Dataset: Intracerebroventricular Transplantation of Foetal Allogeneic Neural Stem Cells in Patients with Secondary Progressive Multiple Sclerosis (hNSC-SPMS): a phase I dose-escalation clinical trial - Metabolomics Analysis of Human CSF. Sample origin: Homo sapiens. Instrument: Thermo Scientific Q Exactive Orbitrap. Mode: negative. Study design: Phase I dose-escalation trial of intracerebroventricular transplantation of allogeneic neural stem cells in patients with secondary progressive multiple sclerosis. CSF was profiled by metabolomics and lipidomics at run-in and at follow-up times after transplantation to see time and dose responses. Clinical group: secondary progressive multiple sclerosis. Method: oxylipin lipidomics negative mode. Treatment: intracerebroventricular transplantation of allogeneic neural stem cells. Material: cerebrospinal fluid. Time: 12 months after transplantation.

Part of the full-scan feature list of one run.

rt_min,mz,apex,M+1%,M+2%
0.64,708.5914,2.5e5,-,-
0.64,408.7698,2.5e5,-,-
0.64,644.6423,2.3e5,-,-
0.64,206.9078,2.2e5,-,-
0.64,596.6219,2.2e5,-,-
0.64,324.8226,2.1e5,-,-
0.64,264.9272,1.9e5,-,-
0.64,180.0586,1.9e5,-,-
0.64,208.9048,1.8e5,-,-
0.64,478.7073,1.6e5,-,-
0.64,598.6199,1.5e5,-,-
0.64,400.8721,1.5e5,-,-
0.64,574.7478,1.4e5,-,-
0.64,606.6509,1.3e5,-,-
0.64,632.7059,1.2e5,-,-
0.64,634.7039,1.1e5,-,-
0.64,586.6408,1.1e5,-,-
0.65,120.9535,2.3e5,-,-
0.65,634.6129,2.2e5,-,-
0.65,756.5216,2.1e5,-,-
0.65,754.5260,1.8e5,-,-
0.65,536.6663,1.8e5,-,-
0.65,659.5546,1.7e5,-,-
0.65,633.5936,1.6e5,-,-
0.65,526.6835,2.9e5,-,-
0.65,642.6004,2.8e5,-,-
0.65,629.5770,2.2e5,-,-
0.65,252.9011,2.2e5,-,-
0.65,258.8324,1.9e5,-,-
0.65,700.5589,1.8e5,-,-
0.65,468.7252,1.6e5,-,-
0.65,257.0752,1.6e5,-,-
0.65,249.0133,1.5e5,-,-
0.65,326.8197,1.1e5,-,-
0.66,294.8035,2.9e5,-,-
0.66,260.9634,2.4e5,-,-
0.66,518.6521,2.0e5,-,-
0.66,622.6778,1.9e5,-,-
0.66,681.5246,1.8e5,-,-
0.66,254.8983,1.8e5,-,-
0.66,410.7206,1.6e5,-,-
0.66,582.5990,1.5e5,-,-
0.66,480.7046,1.4e5,-,-
0.66,446.8050,1.4e5,-,-
0.66,744.4979,3.1e5,44,-
0.66,530.6312,2.3e5,-,-
0.66,674.6000,1.9e5,-,-
0.66,498.8047,1.8e5,-,-
0.66,154.0611,1.7e5,-,-
0.66,594.6250,1.7e5,-,-
0.67,256.8351,3.0e5,-,-
0.67,596.5819,2.6e5,-,-
0.67,254.8379,2.5e5,-,-
0.67,657.5584,2.4e5,-,-
0.67,275.0538,2.1e5,-,-
0.67,658.5558,2.0e5,-,-
0.67,687.5360,1.9e5,-,-
0.67,614.7217,1.9e5,-,-
0.67,730.5628,1.8e5,-,-
0.67,392.8405,1.6e5,-,-
0.67,730.6392,1.5e5,-,-
0.67,538.6633,1.5e5,-,-
0.67,352.7621,1.3e5,-,-
0.67,376.8960,3.1e5,-,-
0.67,748.4897,2.4e5,-,-
0.67,634.5687,2.4e5,-,-
0.67,593.5862,2.2e5,-,-
0.67,644.5532,1.9e5,-,-
0.67,262.9760,1.8e5,-,-
0.67,162.9946,1.8e5,-,-
0.67,550.7718,1.7e5,-,-
0.67,711.5009,1.4e5,-,-
0.67,721.1476,1.3e5,-,-
0.68,526.6372,3.1e5,-,-
0.68,318.9375,3.0e5,-,-
0.68,592.5656,2.8e5,-,-
0.68,692.5270,2.8e5,-,-
0.68,670.6842,2.7e5,-,-
0.68,492.8133,2.5e5,-,-
0.68,728.6433,1.8e5,-,-
0.68,219.0333,1.6e5,-,-
0.68,244.8091,1.6e5,-,-
0.68,645.5320,1.5e5,-,-
0.68,704.5089,1.4e5,-,-
0.68,646.5515,1.3e5,-,-
0.68,501.0866,3.0e5,-,-
0.68,764.4437,2.9e5,-,-
0.68,219.0448,2.4e5,-,-
0.68,582.5562,2.4e5,-,-
0.68,404.6861,2.3e5,-,-
0.68,683.5205,2.3e5,-,-
0.68,628.5365,2.1e5,61,-
0.68,466.6816,2.0e5,-,-
0.68,682.5221,1.9e5,-,-
0.68,712.4990,1.8e5,-,-
0.68,732.5589,1.8e5,-,-
0.68,248.9781,1.8e5,-,-
0.68,672.6804,1.7e5,-,-
0.68,739.4846,1.5e5,-,-
0.68,597.5799,1.3e5,-,-
0.68,342.7794,1.1e5,-,-
0.69,434.8545,3.0e5,-,-
0.69,684.4948,3.0e5,-,-
0.69,472.6727,2.5e5,-,-
0.69,658.5114,2.0e5,-,-
0.69,316.7909,2.0e5,-,-
0.69,312.7969,1.9e5,-,-
0.69,494.7345,1.8e5,-,-
0.69,306.7622,1.7e5,-,-
0.69,590.5890,1.7e5,-,-
0.69,226.8157,1.5e5,-,-
0.69,244.8693,1.5e5,-,-
0.69,412.7177,1.4e5,-,-
0.69,646.5279,3.0e5,-,-
0.69,624.5626,2.9e5,-,-
0.69,314.7940,2.8e5,-,-
0.69,624.5837,2.6e5,-,-
0.69,112.9217,2.5e5,-,-
0.69,248.8033,2.5e5,-,-
0.69,246.8061,2.5e5,-,-
0.69,464.6418,2.4e5,-,-
0.69,742.4516,2.3e5,-,-
0.69,436.7756,2.2e5,-,-
0.69,624.6750,2.2e5,-,-
0.69,627.5356,2.2e5,-,-
0.69,719.1492,2.1e5,-,-
0.69,340.7364,2.0e5,-,-
0.69,304.7651,1.9e5,-,-
0.69,741.4802,1.9e5,-,-
0.69,587.5737,1.9e5,-,-
0.69,108.9005,1.9e5,-,-
0.69,655.5159,1.8e5,-,-
0.69,398.6947,1.8e5,-,-
0.69,460.6936,1.7e5,-,-
0.69,144.8685,1.7e5,-,-
0.69,744.4493,1.6e5,-,-
0.69,296.8007,1.5e5,-,-
0.70,288.7690,3.1e5,-,-
0.70,438.8488,3.1e5,-,-
0.70,632.5287,2.9e5,-,-
0.70,763.4460,2.9e5,-,-
0.70,594.5847,2.8e5,-,-
0.70,588.5712,2.8e5,-,-
0.70,623.5642,2.7e5,-,-
0.70,456.6542,2.7e5,-,-
0.70,260.9791,2.7e5,-,-
0.70,672.5142,2.6e5,-,-
0.70,292.8066,2.4e5,-,-
0.70,638.5177,2.3e5,-,-
0.70,657.5132,2.1e5,-,-
0.70,708.4816,2.1e5,-,-
0.70,575.1063,2.0e5,-,-
0.70,686.4924,1.9e5,-,-
0.70,380.8902,1.9e5,-,-
0.70,185.9805,1.8e5,-,-
0.70,651.5458,1.8e5,-,-
0.70,368.8609,1.7e5,-,-
0.70,336.8346,1.7e5,-,-
0.70,260.9508,1.7e5,-,-
0.70,400.7379,1.7e5,-,-
0.70,630.5327,1.6e5,-,-
0.70,624.7366,1.4e5,-,-
0.70,682.6336,1.3e5,-,-
0.70,366.8641,1.3e5,-,-
0.71,222.9986,3.0e5,-,-
0.71,616.6424,2.9e5,-,-
0.71,144.9536,2.7e5,-,-
0.71,186.9405,2.6e5,-,-
0.71,656.5141,2.6e5,-,-
0.71,195.0503,2.5e5,-,-
0.71,279.0389,2.5e5,-,-
0.71,448.8017,2.2e5,-,-
0.71,224.9792,2.2e5,-,-
0.71,566.7162,2.1e5,-,-
0.71,423.0737,2.1e5,-,-
0.71,238.9992,2.0e5,-,-
0.71,672.6043,2.0e5,-,-
0.71,247.0307,1.9e5,-,-
0.71,568.7122,1.8e5,-,-
0.71,706.4839,1.7e5,-,-
0.71,705.4877,1.7e5,-,-
0.71,187.0370,1.7e5,-,-
0.71,593.5641,1.6e5,-,-
0.71,626.6712,1.4e5,-,-
0.71,111.0074,3.0e5,-,-
0.71,707.4847,2.4e5,-,-
0.71,185.9931,2.3e5,-,-
0.71,247.0435,2.0e5,-,-
0.71,124.0503,1.8e5,-,-
0.71,144.9661,1.7e5,-,-
0.71,450.7990,1.5e5,-,-
0.71,504.7634,1.5e5,-,-
0.71,552.6931,1.4e5,-,-
0.71,162.9769,1.3e5,-,-
0.72,228.9930,2.3e5,-,-
0.72,508.7573,2.0e5,-,-
0.72,283.1033,1.6e5,-,-
0.72,516.7888,1.6e5,-,-
0.72,398.8746,1.2e5,-,-
0.72,340.9164,1.8e5,-,-
